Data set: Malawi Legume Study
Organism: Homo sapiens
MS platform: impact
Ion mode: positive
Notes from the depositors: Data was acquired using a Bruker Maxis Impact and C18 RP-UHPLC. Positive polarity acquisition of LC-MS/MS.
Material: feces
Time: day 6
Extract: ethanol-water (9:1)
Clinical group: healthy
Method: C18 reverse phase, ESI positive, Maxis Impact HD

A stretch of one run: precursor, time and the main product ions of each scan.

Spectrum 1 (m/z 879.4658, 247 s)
177.057 100
879.468 73
631.310 35
439.189 27
351.088 23
291.130 23
326.111 21
507.233 20
508.247 19
325.112 17
632.316 16
307.094 15
145.032 13
440.196 12
422.157 12
265.173 11
500.162 11
308.072 10
463.251 10
547.763 10
515.739 10
352.090 9
343.169 9
138.933 9
654.625 9
822.665 9
115.095 8
758.986 8
776.100 8
459.177 8
531.281 8
629.286 8
527.275 8
743.187 8
657.554 8
675.049 8

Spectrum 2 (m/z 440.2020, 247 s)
177.056 100
145.031 37
178.059 12
351.087 11
308.070 10
326.102 7
325.104 7
125.088 5
161.139 5
307.107 5
201.056 5
220.057 4
265.059 4
329.361 4
392.046 4
308.103 4
314.051 4
336.117 4
309.057 4
393.729 4
118.040 4
135.121 4
143.086 4
265.160 4
295.098 4
312.129 4
347.142 4
148.046 4
89.046 3
174.036 3
260.121 3
418.029 3
434.201 3
282.213 3
305.056 3
332.180 3

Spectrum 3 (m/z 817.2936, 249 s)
817.294 100
177.055 27
147.050 16
813.322 13
373.277 13
355.261 10
441.205 10
755.975 10
145.032 10
814.338 9
602.246 9
440.201 9
510.181 9
257.884 8
506.172 8
796.334 8
814.288 8
619.184 8
335.089 7
494.581 7
771.945 7
813.928 7
701.865 7
169.062 7
659.937 7
711.881 7
199.045 7
720.015 7
114.069 6
323.092 6
535.188 6
553.247 6
721.840 6
291.143 6
567.217 6
673.688 6

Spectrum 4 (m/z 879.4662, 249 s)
177.058 100
879.469 59
631.317 44
308.070 29
632.320 28
508.248 24
439.183 23
703.341 19
506.224 18
351.084 17
507.231 17
376.200 16
422.169 15
631.257 14
809.474 13
726.766 11
301.115 11
177.019 11
440.182 11
195.147 10
323.109 10
821.264 10
577.686 10
589.248 9
204.102 9
481.520 9
581.841 9
704.343 9
253.197 9
307.098 9
617.239 9
877.477 9
375.206 8
557.277 8
586.133 8
783.168 8

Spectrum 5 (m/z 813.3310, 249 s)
147.048 100
177.058 76
813.322 24
367.120 24
355.265 22
373.271 19
374.284 19
653.234 18
178.066 17
337.102 13
455.183 12
149.064 12
336.097 12
185.134 11
504.179 10
191.067 10
810.967 9
213.062 9
485.123 9
162.989 8
335.095 8
181.089 8
368.120 8
654.242 8
772.699 8
810.413 8
211.088 7
440.189 7
261.074 7
300.152 7
410.221 7
433.497 7
135.128 7
153.060 7
214.125 7
263.139 7

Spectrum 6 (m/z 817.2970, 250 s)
817.297 100
373.280 70
355.265 56
147.049 46
177.057 42
814.332 23
356.244 16
374.268 14
391.280 14
368.118 12
367.127 11
161.133 8
683.319 8
654.234 8
145.037 8
248.172 8
227.190 7
213.088 7
375.292 7
313.109 7
440.191 7
623.251 7
813.323 7
815.352 7
441.203 7
728.653 7
309.076 6
401.426 6
781.567 6
293.135 6
392.284 6
527.000 6
653.259 6
638.203 6
795.306 6
123.124 6

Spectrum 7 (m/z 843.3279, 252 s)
177.057 100
145.030 22
335.087 15
644.002 12
572.538 11
149.063 11
367.121 11
407.153 11
434.176 11
192.080 10
431.279 10
562.452 10
353.111 10
330.184 9
670.196 9
439.196 8
580.044 8
630.212 8
248.022 8
585.206 8
606.654 8
681.241 8
408.056 8
554.808 8
175.050 7
213.053 7
331.183 7
388.863 7
455.388 7
707.389 7
763.476 7
818.161 7
178.057 7
467.082 7
658.383 7
225.120 7

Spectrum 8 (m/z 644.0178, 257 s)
644.011 100
641.333 18
147.048 13
357.232 9
642.280 9
312.234 8
325.120 8
465.191 8
235.114 8
370.066 8
607.165 8
378.248 7
235.084 7
356.831 7
479.685 7
641.027 7
453.375 7
517.247 7
563.682 7
590.957 7
330.090 7
558.938 7
582.044 7
589.806 7
626.207 7
177.050 6
162.910 6
431.067 6
516.424 6
517.753 6
533.678 6
572.673 6
599.205 6
248.146 6
116.075 6
307.243 6

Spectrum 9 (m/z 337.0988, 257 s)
320.254 100
330.930 90
95.093 80
256.093 72
325.266 70
331.219 70
213.944 65
238.036 65
306.947 65
296.160 62
324.125 62
116.007 60
268.873 60
190.953 57
286.920 57
99.085 55
205.020 55
304.126 55
85.032 52
200.862 52
312.204 52
257.142 47
314.105 47
298.021 45
335.258 40

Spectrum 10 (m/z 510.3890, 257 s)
510.390 100
184.076 45
104.112 44
508.372 30
329.131 19
125.002 17
145.031 16
395.846 14
356.354 13
239.077 13
201.067 12
410.906 12
488.229 12
322.173 11
113.107 11
285.053 11
483.161 11
337.323 11
204.034 10
239.098 10
321.119 10
384.115 10
348.377 10
507.008 10
190.083 9
507.341 9
86.091 9
128.994 9
207.064 9
292.684 9
319.068 9
447.686 9
479.465 9
507.225 9
120.088 8
85.105 8

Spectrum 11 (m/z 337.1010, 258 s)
331.227 100
213.068 59
169.105 56
330.927 56
139.115 54
251.921 53
134.979 46
247.160 46
126.097 42
231.851 42
258.255 42
307.315 42
250.938 37
306.889 37
257.110 36
117.073 34
313.203 34
206.923 32
220.999 32
254.869 32
290.892 31
298.957 27

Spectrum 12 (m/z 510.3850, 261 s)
510.392 100
104.112 36
184.079 15
125.002 14
508.324 8
339.332 6
387.162 6
508.242 6
467.092 6
436.793 5
462.066 5
302.165 5
84.060 5
86.103 5
105.074 5
136.125 5
319.098 5
332.221 5
434.083 5
246.982 5
250.933 5
99.991 4
182.111 4
165.079 4
311.182 4
177.062 4
311.302 4
426.301 4
492.327 4
416.236 4
424.713 4
464.652 4
126.033 4
182.996 4
490.794 4
134.047 4

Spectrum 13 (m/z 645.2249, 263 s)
177.059 100
564.132 57
319.670 47
270.090 46
340.087 43
484.061 43
214.086 40
263.027 40
500.208 40
552.616 40
621.720 40
265.047 38
181.091 37
369.200 37
537.590 37
140.073 36
320.066 36
602.307 36
643.531 36
219.080 35
338.053 35
577.815 35
99.993 33
538.149 33
544.005 32
604.036 32
96.092 31
166.121 31
348.182 31
631.225 31
289.082 30
440.199 30
524.220 30
587.034 30
588.352 30
110.080 28

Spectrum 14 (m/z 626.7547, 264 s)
623.030 100
624.033 55
147.048 22
177.056 14
541.009 12
145.033 10
245.941 9
394.965 9
542.013 9
625.034 9
246.922 8
353.097 7
416.978 7
497.263 6
247.932 6
178.060 6
292.928 6
477.986 6
243.941 5
478.994 5
539.997 5
289.942 5
623.308 5
625.080 5
212.918 5
185.952 5
290.945 5
623.401 5
414.979 5
552.409 5
272.938 4
327.161 4
458.982 4
254.933 4
444.708 4
582.390 4

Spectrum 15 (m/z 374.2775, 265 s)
355.263 100
159.121 39
356.267 18
133.102 12
109.106 11
149.138 11
163.118 10
181.127 10
337.246 10
243.169 9
165.131 9
200.160 9
319.248 8
171.119 8
372.236 8
145.106 8
255.212 8
219.146 6
189.134 6
288.200 6
279.215 6
229.193 6
199.154 6
175.074 5
196.141 5
326.218 5
115.057 5
338.252 5
148.920 5
197.134 5
199.129 5
206.129 5
229.160 5
257.115 5
119.086 5
213.163 5

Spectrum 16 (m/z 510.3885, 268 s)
510.396 100
104.112 58
184.076 34
508.363 17
339.293 13
290.021 12
257.131 10
313.076 9
323.139 9
411.298 9
436.985 9
288.191 8
431.300 8
482.461 8
181.163 8
416.205 8
449.085 8
508.310 8
114.945 7
188.888 7
98.987 7
311.136 7
86.105 7
105.116 7
118.090 7
220.036 7
237.163 7
447.251 7
129.077 7
135.006 7
254.004 7
368.135 7
464.013 6
126.009 6
145.041 6
153.022 6

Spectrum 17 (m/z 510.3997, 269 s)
104.112 100
184.076 93
96.042 27
125.003 24
104.090 22
188.077 19
381.086 18
230.143 17
341.297 17
508.376 17
267.101 16
303.160 15
191.076 15
465.246 15
286.874 14
359.707 14
502.102 14
140.068 14
165.127 14
167.075 14
186.144 14
194.052 14
266.000 14
347.141 14
348.956 14
378.266 14
428.200 14
448.296 14
105.117 13
123.122 13
190.961 13
202.925 13
439.319 13
444.103 13
134.057 12
211.091 12

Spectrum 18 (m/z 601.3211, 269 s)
341.305 100
342.313 18
155.013 18
599.658 11
440.313 10
335.072 8
342.271 7
418.664 7
573.266 7
177.034 7
81.039 6
366.074 6
452.071 6
490.971 6
369.742 6
145.031 6
172.952 6
335.181 6
367.411 6
421.268 6
124.076 6
255.015 6
307.128 6
312.135 6
337.356 6
574.269 6
229.089 6
293.185 6
581.163 6
583.128 6
159.030 5
467.110 5
187.056 5
215.137 5
228.982 5
345.258 5

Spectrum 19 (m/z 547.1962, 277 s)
147.048 100
383.151 68
351.133 17
119.056 16
130.059 14
384.153 13
526.774 13
368.129 12
403.152 12
353.128 12
411.152 12
511.270 11
148.035 11
270.918 11
155.087 11
213.167 11
400.038 11
192.881 10
353.103 10
527.551 10
419.219 10
472.251 10
545.307 10
137.064 10
280.114 10
261.971 9
293.088 9
482.809 9
491.200 9
209.062 9
215.065 9
263.721 9
515.485 9
383.102 9
517.944 9
166.090 8

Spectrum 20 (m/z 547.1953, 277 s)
383.151 100
147.048 99
384.150 18
119.049 13
256.103 9
385.164 9
263.259 9
200.087 9
86.098 9
435.060 9
467.216 9
485.234 9
247.056 8
267.100 8
544.296 8
104.113 8
291.095 8
401.147 8
148.048 8
216.084 8
273.135 8
147.088 7
302.963 7
468.168 7
488.302 7
118.995 7
120.059 7
355.269 7
429.084 7
496.854 7
527.228 7
170.076 7
285.158 7
308.104 7
490.060 7
247.077 6

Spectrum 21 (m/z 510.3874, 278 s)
510.394 100
104.112 86
184.075 23
166.075 11
426.716 10
327.686 9
185.062 8
187.129 7
281.849 7
409.076 7
494.745 7
335.017 7
121.106 6
409.182 6
132.045 6
254.201 6
283.181 6
125.005 6
130.937 6
189.131 6
346.188 6
366.134 6
394.323 6
203.169 6
339.287 6
382.148 6
492.991 6
449.130 5
483.269 5
115.077 5
371.055 5
472.288 5
237.096 5
265.102 5
85.069 5
226.963 5

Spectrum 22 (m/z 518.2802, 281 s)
467.270 100
431.249 63
495.266 44
449.257 37
468.270 35
413.235 29
481.295 26
467.220 17
513.282 16
463.289 15
432.257 15
401.341 15
295.166 14
99.998 12
337.189 11
473.306 11
450.260 10
396.222 9
401.303 8
145.112 8
348.360 8
454.158 8
357.211 8
430.708 8
412.980 8
496.262 8
227.180 7
262.893 7
411.222 7
491.316 7
357.276 7
162.075 7
163.152 7
419.969 7
511.251 7
154.992 6

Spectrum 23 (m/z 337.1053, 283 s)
337.104 100
293.241 9
237.091 6
171.118 6
319.158 6
333.128 6
136.936 5
306.096 5
313.206 5
331.215 5
304.059 5
107.090 4
295.124 4
335.301 4

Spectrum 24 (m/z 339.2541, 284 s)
339.252 100
337.105 69
337.214 10
335.010 9
283.109 9
123.123 6
194.053 6
254.065 6
125.048 6
291.204 6
213.166 5
289.171 5
329.141 5
337.187 5
144.111 5
175.101 5
184.946 5
331.218 5
198.018 5
170.920 5
326.118 5
220.950 5
337.248 5
223.070 4
255.014 4
271.131 4
313.205 4
259.060 4
291.024 4
305.193 4
324.126 4
253.113 4
209.033 4
337.277 4

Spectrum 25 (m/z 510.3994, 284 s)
510.394 100
104.111 52
508.372 30
184.078 27
125.005 21
508.320 9
121.089 7
229.069 7
376.137 7
408.229 7
181.029 6
254.895 6
86.101 6
244.253 6
305.138 6
467.271 6
446.042 6
105.112 6
432.151 6
443.514 6
381.117 6
413.245 6
105.071 5
149.016 5
163.158 5
272.153 5
357.288 5
415.338 5
277.112 5
508.239 5
140.071 5
177.023 5
339.286 5
98.985 5
167.074 5
213.969 5

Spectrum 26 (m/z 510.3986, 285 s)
510.394 100
104.112 54
184.076 36
508.374 29
125.003 11
313.205 8
449.870 8
105.112 8
250.882 6
447.248 6
450.268 6
166.070 6
317.124 6
507.851 6
337.042 6
410.852 5
432.266 5
329.662 5
390.056 5
181.006 5
303.097 5
311.166 5
417.330 5
467.253 5
369.286 5
507.060 5
138.096 5
175.152 5
429.135 5
479.510 5
87.106 4
243.144 4
287.921 4
505.163 4
133.085 4
149.063 4

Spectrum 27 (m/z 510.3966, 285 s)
510.393 100
104.113 24
184.076 17
125.004 9
508.381 8
240.102 4
120.087 4
86.100 3
507.281 3
358.049 3
124.078 3
339.288 3
508.603 3
185.081 3
147.046 2
467.278 2
377.951 2
192.888 2
209.112 2
119.091 2
362.878 2
126.006 2
81.073 2
332.135 2
414.234 2
472.295 2
100.081 2
105.119 2
149.032 2
203.100 2
237.997 2
355.740 2
453.033 2
144.107 2
177.088 2
378.872 2

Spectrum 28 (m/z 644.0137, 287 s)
644.009 100
136.078 22
622.027 16
365.063 14
631.862 13
99.993 10
431.723 10
539.328 10
424.086 10
237.040 10
465.231 10
588.414 9
599.803 9
226.952 9
331.208 9
374.073 9
111.070 9
351.968 9
505.851 8
507.171 8
542.805 8
275.977 8
296.951 8
499.176 8
222.058 8
273.852 8
325.201 8
350.878 8
366.300 8
437.081 8
570.833 8
610.622 8
622.356 8
301.218 7
570.559 7
604.110 7

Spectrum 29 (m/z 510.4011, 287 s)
104.111 100
184.076 83
508.374 26
125.004 12
105.107 11
508.330 10
185.082 10
490.153 9
448.397 9
458.375 8
120.086 7
79.062 7
240.969 7
304.117 7
323.093 6
338.281 6
369.167 6
420.112 6
467.107 6
507.142 6
430.782 6
508.285 6
418.983 5
482.189 5
442.225 5
507.732 5
131.069 5
246.236 5
285.012 5
413.252 5
422.029 5
483.818 5
492.272 5
132.103 5
142.030 5
209.126 5

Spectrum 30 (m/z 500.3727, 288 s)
500.376 100
128.077 53
388.396 12
385.145 12
129.077 12
100.086 11
317.030 10
142.935 10
487.784 10
266.307 8
98.996 8
280.124 8
437.154 8
422.110 8
453.205 8
458.175 8
85.030 7
462.498 7
251.049 7
299.963 7
470.969 7
112.087 7
174.019 7
225.099 7
382.782 7
187.106 7
349.176 7
428.288 7
144.937 6
391.025 6
393.234 6
497.402 6
417.246 6
463.152 6
481.389 6
140.075 6
